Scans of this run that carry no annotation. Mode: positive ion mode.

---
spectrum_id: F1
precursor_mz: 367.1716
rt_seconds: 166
mzs: [105.071, 121.062, 131.049, 139.073, 141.066, 169.100, 197.118, 206.114, 219.098, 291.177, 331.176, 365.121, 365.198, 367.171]
intensities: [7, 6, 6, 4, 4, 6, 4, 5, 5, 5, 5, 22, 4, 100]

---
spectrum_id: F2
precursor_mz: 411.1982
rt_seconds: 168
mzs: [105.070, 109.099, 121.065, 163.070, 185.113, 190.121, 219.098, 247.133, 263.093, 305.152, 343.385, 391.136, 409.226, 411.198]
intensities: [11, 4, 5, 5, 5, 4, 5, 5, 5, 13, 4, 4, 9, 100]

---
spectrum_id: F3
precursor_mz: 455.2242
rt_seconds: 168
mzs: [185.118, 190.123, 219.091, 235.077, 251.171, 283.227, 305.156, 306.154, 375.125, 419.240, 453.228, 453.245, 453.294, 455.224]
intensities: [10, 5, 7, 6, 6, 5, 9, 8, 6, 6, 6, 4, 6, 100]

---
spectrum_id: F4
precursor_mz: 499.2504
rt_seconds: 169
mzs: [105.072, 123.078, 135.081, 157.097, 185.115, 188.034, 190.125, 197.114, 420.104, 467.231, 481.158, 497.128, 497.225, 499.249]
intensities: [7, 5, 6, 7, 6, 5, 6, 11, 5, 7, 7, 6, 9, 100]

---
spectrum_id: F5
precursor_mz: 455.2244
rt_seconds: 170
mzs: [119.084, 130.084, 149.061, 158.060, 190.122, 221.094, 234.075, 305.157, 306.154, 349.182, 350.188, 351.183, 437.218, 455.225]
intensities: [7, 7, 7, 7, 11, 7, 7, 17, 7, 43, 7, 7, 7, 100]

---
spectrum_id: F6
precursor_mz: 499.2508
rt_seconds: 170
mzs: [105.073, 190.129, 201.062, 233.157, 242.016, 244.015, 267.116, 293.141, 310.164, 349.186, 393.211, 483.267, 497.232, 499.252]
intensities: [12, 7, 6, 8, 9, 8, 6, 9, 9, 25, 15, 7, 15, 100]

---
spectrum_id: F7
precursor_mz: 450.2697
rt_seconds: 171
mzs: [95.049, 133.086, 137.092, 149.094, 177.116, 190.121, 279.124, 287.137, 327.202, 328.206, 349.189, 431.215, 433.094, 450.270]
intensities: [6, 11, 6, 6, 8, 8, 5, 10, 100, 15, 7, 6, 5, 17]

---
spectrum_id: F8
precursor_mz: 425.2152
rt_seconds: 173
mzs: [134.099, 163.073, 190.121, 217.102, 255.094, 261.129, 262.135, 267.128, 271.070, 292.108, 422.252, 423.233, 423.347, 425.213]
intensities: [7, 8, 12, 8, 6, 100, 12, 8, 9, 11, 6, 11, 7, 82]

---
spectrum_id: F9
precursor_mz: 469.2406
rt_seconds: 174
mzs: [137.099, 147.083, 162.094, 190.122, 197.101, 198.066, 233.130, 255.114, 257.128, 305.158, 306.162, 349.180, 451.315, 469.241]
intensities: [8, 10, 8, 7, 10, 13, 12, 11, 15, 63, 12, 8, 8, 100]

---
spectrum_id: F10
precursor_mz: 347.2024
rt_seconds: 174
mzs: [105.071, 137.056, 151.074, 163.073, 177.091, 183.113, 190.123, 191.122, 233.124, 239.125, 241.131, 329.150, 345.190, 347.203]
intensities: [7, 6, 8, 8, 8, 7, 12, 7, 7, 6, 7, 11, 8, 100]

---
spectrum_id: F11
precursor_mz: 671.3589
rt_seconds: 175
mzs: [184.042, 229.155, 230.157, 231.057, 285.106, 286.109, 287.136, 302.132, 303.135, 415.217, 443.211, 444.214, 445.210, 671.359]
intensities: [11, 71, 8, 8, 74, 15, 6, 55, 12, 26, 44, 15, 6, 100]

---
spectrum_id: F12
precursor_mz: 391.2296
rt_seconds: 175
mzs: [105.072, 143.083, 153.054, 173.080, 190.123, 209.116, 219.150, 239.144, 253.071, 305.156, 375.190, 389.190, 389.249, 391.230]
intensities: [4, 5, 4, 6, 7, 7, 5, 4, 4, 5, 7, 6, 13, 100]

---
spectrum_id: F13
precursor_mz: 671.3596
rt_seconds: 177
mzs: [183.150, 229.154, 230.157, 231.059, 285.105, 286.109, 287.106, 302.132, 303.134, 415.216, 416.219, 443.211, 444.215, 671.360]
intensities: [10, 94, 12, 15, 50, 13, 6, 79, 12, 32, 7, 49, 14, 100]

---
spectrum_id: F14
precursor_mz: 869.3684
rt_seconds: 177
mzs: [183.149, 184.152, 211.143, 228.170, 229.175, 302.132, 303.137, 415.215, 416.219, 443.211, 512.272, 670.376, 671.378, 672.372]
intensities: [30, 9, 26, 54, 8, 37, 11, 34, 15, 19, 8, 100, 38, 23]

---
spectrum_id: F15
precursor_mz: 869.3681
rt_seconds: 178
mzs: [183.149, 211.144, 228.172, 229.174, 285.109, 302.130, 303.136, 415.217, 416.219, 443.213, 512.264, 670.373, 671.376, 672.373]
intensities: [34, 18, 68, 8, 9, 33, 7, 39, 15, 18, 8, 100, 28, 9]

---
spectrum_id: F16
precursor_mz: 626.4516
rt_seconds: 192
mzs: [190.122, 222.183, 256.131, 279.239, 295.156, 347.123, 437.502, 608.443, 609.446, 623.039, 623.386, 624.309, 624.374, 626.451]
intensities: [14, 7, 8, 9, 6, 6, 6, 34, 10, 10, 6, 8, 9, 100]

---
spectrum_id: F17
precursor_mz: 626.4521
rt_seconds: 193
mzs: [165.088, 190.126, 207.144, 208.132, 244.203, 394.205, 590.426, 591.359, 593.260, 608.442, 609.441, 610.458, 624.382, 626.454]
intensities: [4, 6, 5, 5, 5, 4, 4, 4, 7, 26, 8, 7, 4, 100]

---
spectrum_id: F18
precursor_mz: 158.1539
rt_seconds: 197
mzs: [102.089, 158.154]
intensities: [16, 100]

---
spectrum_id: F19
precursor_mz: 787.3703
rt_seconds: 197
mzs: [184.044, 229.155, 230.157, 285.105, 286.107, 302.132, 513.217, 514.221, 531.226, 541.213, 559.222, 560.228, 769.356, 787.373]
intensities: [7, 100, 13, 54, 7, 29, 32, 7, 13, 22, 63, 24, 12, 19]

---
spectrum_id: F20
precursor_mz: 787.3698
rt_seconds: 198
mzs: [229.155, 230.159, 231.058, 285.106, 302.133, 303.135, 513.218, 531.226, 541.210, 542.210, 559.222, 560.226, 769.359, 787.370]
intensities: [100, 9, 8, 51, 44, 8, 31, 11, 17, 10, 44, 15, 9, 12]

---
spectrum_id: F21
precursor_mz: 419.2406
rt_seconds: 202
mzs: [105.070, 135.080, 136.086, 147.082, 161.095, 173.102, 177.090, 190.121, 209.117, 210.120, 403.330, 417.222, 417.257, 419.243]
intensities: [3, 77, 7, 4, 4, 6, 5, 5, 100, 12, 5, 7, 6, 4]

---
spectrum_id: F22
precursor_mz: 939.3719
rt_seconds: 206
mzs: [183.150, 285.105, 302.134, 303.135, 513.215, 514.218, 515.206, 541.210, 542.214, 638.265, 640.264, 723.349, 757.233, 854.284]
intensities: [32, 15, 31, 25, 100, 37, 13, 32, 22, 18, 13, 16, 23, 26]

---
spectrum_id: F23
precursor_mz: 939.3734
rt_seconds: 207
mzs: [183.148, 285.105, 302.132, 303.133, 513.216, 514.221, 515.218, 541.209, 542.211, 638.260, 639.266, 723.352, 757.224, 854.280]
intensities: [35, 20, 36, 17, 100, 30, 10, 17, 9, 14, 8, 9, 17, 16]

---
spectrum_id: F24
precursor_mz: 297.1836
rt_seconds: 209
mzs: [107.084, 111.044, 137.060, 138.062, 145.099, 185.133, 203.143, 221.154, 231.136, 249.148, 250.152, 267.160, 279.235, 295.147]
intensities: [6, 4, 66, 8, 6, 6, 6, 8, 10, 100, 15, 22, 5, 5]

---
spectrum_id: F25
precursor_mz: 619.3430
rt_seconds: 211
mzs: [183.104, 190.121, 201.113, 255.178, 321.167, 322.170, 323.176, 329.163, 335.174, 379.215, 401.217, 413.984, 540.013, 617.365]
intensities: [6, 8, 7, 10, 100, 20, 7, 6, 6, 6, 7, 6, 7, 6]

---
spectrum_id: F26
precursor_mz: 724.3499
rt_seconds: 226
mzs: [175.097, 184.042, 229.155, 230.158, 231.061, 285.105, 286.108, 302.133, 340.134, 468.204, 469.212, 496.200, 552.318, 724.345]
intensities: [10, 6, 100, 12, 6, 21, 7, 6, 16, 45, 8, 12, 8, 12]

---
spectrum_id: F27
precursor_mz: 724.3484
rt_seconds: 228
mzs: [229.154, 230.155, 285.107, 302.134, 322.120, 340.131, 371.177, 378.224, 397.243, 468.206, 469.209, 496.196, 552.317, 724.347]
intensities: [100, 27, 18, 8, 8, 23, 8, 7, 7, 27, 12, 10, 10, 13]

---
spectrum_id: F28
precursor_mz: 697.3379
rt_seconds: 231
mzs: [229.154, 230.159, 322.118, 340.133, 341.138, 357.198, 437.195, 438.197, 441.195, 442.195, 469.191, 470.197, 472.191, 697.337]
intensities: [100, 19, 10, 30, 7, 9, 13, 11, 60, 11, 21, 10, 8, 24]

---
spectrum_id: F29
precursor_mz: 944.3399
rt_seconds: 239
mzs: [302.132, 513.217, 514.218, 535.200, 563.191, 580.258, 678.254, 679.261, 695.206, 791.339, 792.342, 793.344, 794.341, 944.339]
intensities: [11, 9, 10, 13, 5, 5, 25, 5, 4, 100, 53, 26, 9, 13]

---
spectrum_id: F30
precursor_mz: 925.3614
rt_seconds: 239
mzs: [229.155, 230.159, 285.106, 302.132, 303.136, 513.217, 514.220, 541.212, 542.213, 694.212, 695.216, 769.359, 770.362, 922.359]
intensities: [100, 16, 51, 69, 15, 98, 38, 56, 17, 37, 20, 35, 20, 15]

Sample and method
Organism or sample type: Cyanobacteria
Mass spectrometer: maXis
Study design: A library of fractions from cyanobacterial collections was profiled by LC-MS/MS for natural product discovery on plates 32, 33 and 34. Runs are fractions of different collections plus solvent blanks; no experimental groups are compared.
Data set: Cyanobacteria Plate 32 33 34
Accession: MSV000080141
